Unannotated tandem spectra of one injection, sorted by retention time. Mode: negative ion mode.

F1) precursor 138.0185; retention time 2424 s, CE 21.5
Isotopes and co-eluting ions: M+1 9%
```
74.0544:6.0
81.8944:5.2
104.1153:4.6
108.0203:12.9
111.0075:9.6
123.8322:6.0
138.0184:100.0
```

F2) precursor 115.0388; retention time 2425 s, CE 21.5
```
68.9941:3.4
71.0487:1.1
94.8883:1.1
97.9301:6.5
99.9243:100.0
```

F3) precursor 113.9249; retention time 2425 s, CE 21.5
```
58.9299:0.8
68.9942:10.9
69.9976:8.9
97.9297:10.9
113.9249:100.0
```

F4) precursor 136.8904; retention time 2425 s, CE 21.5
```
55.0117:1.7
86.8659:2.1
93.0331:8.1
133.0024:1.7
136.8905:100.0
```

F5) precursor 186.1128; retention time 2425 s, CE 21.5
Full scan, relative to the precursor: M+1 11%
```
99.9240:3.7
116.9272:2.7
125.0959:70.9
142.0945:3.2
142.8969:8.3
158.8920:12.0
186.1128:100.0
```

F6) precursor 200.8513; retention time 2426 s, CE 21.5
```
70.8897:13.0
99.9242:100.0
112.9381:12.5
139.1114:6.5
156.8937:27.7
```

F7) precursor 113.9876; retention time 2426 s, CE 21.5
```
58.0865:5.8
59.0486:6.0
68.9943:75.7
69.9976:78.3
71.0630:31.6
97.9298:100.0
113.9879:19.7
```

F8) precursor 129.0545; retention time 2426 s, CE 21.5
```
84.9837:41.5
85.0281:100.0
99.9244:99.8
112.9837:31.4
129.0541:81.4
```

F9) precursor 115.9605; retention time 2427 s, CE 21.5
```
99.9244:100.0
115.9610:4.5
```

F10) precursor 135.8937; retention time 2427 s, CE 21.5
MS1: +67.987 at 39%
```
99.9243:10.6
131.9353:6.7
135.8936:100.0
```

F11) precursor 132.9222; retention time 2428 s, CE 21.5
```
100.9322:7.4
115.9194:100.0
116.9195:4.1
132.9222:19.7
```

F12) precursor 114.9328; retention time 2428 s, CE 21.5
```
64.0396:1.3
68.9941:2.7
71.0488:1.5
72.0442:1.3
92.1226:1.3
97.9298:10.0
99.9243:80.9
114.9327:100.0
```

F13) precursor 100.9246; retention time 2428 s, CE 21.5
```
99.9243:37.7
100.8983:0.7
100.9246:34.0
100.9321:100.0
100.9627:0.6
```

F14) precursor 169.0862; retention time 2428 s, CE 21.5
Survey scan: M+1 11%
```
71.0488:9.5
72.9385:4.3
123.0804:5.0
125.0596:7.7
125.0959:100.0
128.1215:4.5
130.9171:4.4
169.0859:39.8
```

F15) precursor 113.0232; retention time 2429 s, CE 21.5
```
68.9942:100.0
```

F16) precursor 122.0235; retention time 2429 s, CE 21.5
```
71.1687:10.8
71.1740:18.4
71.1775:12.9
71.4326:6.1
94.0284:31.8
122.0235:100.0
```

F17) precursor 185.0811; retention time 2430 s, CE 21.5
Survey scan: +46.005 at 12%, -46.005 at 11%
```
99.9242:12.4
123.0808:8.7
125.0957:33.3
140.8987:57.9
141.0910:100.0
156.8938:77.8
175.8907:7.1
185.0814:70.6
```

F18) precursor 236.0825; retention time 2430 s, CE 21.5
```
87.9235:16.8
91.9297:28.4
103.9186:52.4
176.0243:100.0
178.0401:85.6
178.0724:19.0
195.8063:17.2
209.8842:16.3
236.0834:28.1
```

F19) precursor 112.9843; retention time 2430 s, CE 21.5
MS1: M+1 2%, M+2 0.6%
```
68.9942:100.0
112.9842:9.2
```

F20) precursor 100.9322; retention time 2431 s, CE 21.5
```
99.9243:29.5
100.8982:0.6
100.9246:28.0
100.9321:100.0
100.9636:0.6
```

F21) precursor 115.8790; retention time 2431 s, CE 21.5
```
99.9243:100.0
100.9244:4.5
115.8806:5.8
```

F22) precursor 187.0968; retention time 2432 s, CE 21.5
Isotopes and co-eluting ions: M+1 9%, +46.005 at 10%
```
59.0121:1.5
71.0621:5.2
71.0663:2.5
99.9244:1.9
113.9251:2.8
115.9194:1.8
125.0959:54.9
126.0994:2.8
142.8971:5.2
143.8979:6.6
158.8923:8.3
159.8927:13.0
169.0857:1.6
187.0969:100.0
```

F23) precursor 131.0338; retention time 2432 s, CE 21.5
```
85.0644:6.4
87.0436:26.8
98.9374:4.7
99.9242:30.8
113.9249:100.0
131.0340:7.9
```

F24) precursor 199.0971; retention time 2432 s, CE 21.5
```
77.9714:14.0
96.9246:41.6
97.9296:26.8
99.9245:56.2
110.9416:100.0
152.9151:23.1
154.8942:27.2
155.0702:15.5
155.1064:58.4
155.8920:23.3
156.8937:53.1
184.9109:14.7
199.0974:88.2
```

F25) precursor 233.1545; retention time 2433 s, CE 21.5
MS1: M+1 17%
```
64.0703:0.9
83.0488:1.2
85.9625:0.8
135.1464:0.9
159.0657:1.1
188.9424:1.2
233.1543:100.0
```

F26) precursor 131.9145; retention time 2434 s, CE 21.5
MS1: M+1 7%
```
99.9243:6.7
100.9323:6.1
115.9193:100.0
116.9267:1.0
```

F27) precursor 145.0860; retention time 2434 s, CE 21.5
```
83.0486:2.9
98.9171:1.0
99.9242:5.5
100.9322:73.2
101.0593:3.0
101.9325:8.0
115.9194:100.0
116.9194:9.1
116.9273:4.2
145.0866:1.4
```

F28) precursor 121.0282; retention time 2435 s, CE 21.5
```
94.0284:10.2
94.8654:3.3
121.0282:100.0
```

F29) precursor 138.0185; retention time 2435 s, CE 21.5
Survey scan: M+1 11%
```
108.0202:11.1
111.0072:7.3
119.1112:5.1
138.0184:100.0
```

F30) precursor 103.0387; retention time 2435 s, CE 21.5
```
57.0331:70.6
99.9242:31.1
100.9246:100.0
103.0386:49.1
```

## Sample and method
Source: Solanum lycopersicum
Instrument: Thermo Q Exactive Plus Orbitrap
Run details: extract: isopropanol/chloroform/methanol lipid extraction; strain: Moneymaker; material: roots; method: C30 reversed phase, negative mode; treatment: control (no waterlogging)
Data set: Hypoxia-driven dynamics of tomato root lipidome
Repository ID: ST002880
